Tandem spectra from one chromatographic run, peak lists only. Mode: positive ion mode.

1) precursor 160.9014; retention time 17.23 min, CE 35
above 30% of base peak:
71.060 / 82.929 / 124.848 / 160.902

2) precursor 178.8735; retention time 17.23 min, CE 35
above 30% of base peak:
51.380 / 65.283 / 71.663 / 116.353 / 123.773 / 144.999 / 152.770 / 173.547 / 178.874

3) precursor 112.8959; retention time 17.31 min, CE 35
above 30% of base peak:
70.065 / 112.896
10-30%:
68.922 / 78.871 / 83.008 / 83.026 / 87.878

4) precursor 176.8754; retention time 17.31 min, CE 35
above 30% of base peak:
173.535 / 176.876
10-30%:
51.581 / 62.258 / 75.537 / 81.724 / 86.405 / 87.530 / 98.976 / 99.377 / 136.063

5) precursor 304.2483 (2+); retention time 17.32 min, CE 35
above 30% of base peak:
69.070 / 111.117
10-30%:
199.170
below 10%:
55.054 / 83.086 / 112.896 / 114.893 / 201.918 / 309.434 / 345.655 / 401.824 / 517.596 / 604.774

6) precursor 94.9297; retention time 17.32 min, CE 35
above 30% of base peak:
66.962 / 68.050 / 94.930
10-30%:
83.100

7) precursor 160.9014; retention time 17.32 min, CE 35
above 30% of base peak:
54.271 / 57.421 / 59.726 / 84.956 / 92.041 / 102.153 / 160.901

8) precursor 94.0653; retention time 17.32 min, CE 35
above 30% of base peak:
94.066
below 10%:
51.714 / 53.039 / 57.419 / 67.292 / 70.443 / 74.406 / 75.523 / 87.832 / 89.604 / 91.349

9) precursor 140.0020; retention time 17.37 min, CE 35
above 30% of base peak:
69.034
10-30%:
56.965 / 60.091 / 64.089 / 98.976

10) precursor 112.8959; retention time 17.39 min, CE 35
above 30% of base peak:
84.081 / 112.896
10-30%:
66.945 / 70.101 / 88.920

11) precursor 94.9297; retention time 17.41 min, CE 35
above 30% of base peak:
63.083 / 94.930
10-30%:
59.891

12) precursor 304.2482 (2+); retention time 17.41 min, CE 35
above 30% of base peak:
69.070 / 111.117
10-30%:
199.170
below 10%:
55.055 / 112.896 / 114.893 / 176.200

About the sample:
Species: Vibrio cholerae
Acquired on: Thermo Fusion Orbitrap
Study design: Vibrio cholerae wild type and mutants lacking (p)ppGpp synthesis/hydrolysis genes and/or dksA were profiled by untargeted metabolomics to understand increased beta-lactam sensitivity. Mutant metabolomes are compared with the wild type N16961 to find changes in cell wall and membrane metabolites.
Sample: genotype: wild type; method: hilic pos; material: bacterial cells; strain: N16961 background
Dataset: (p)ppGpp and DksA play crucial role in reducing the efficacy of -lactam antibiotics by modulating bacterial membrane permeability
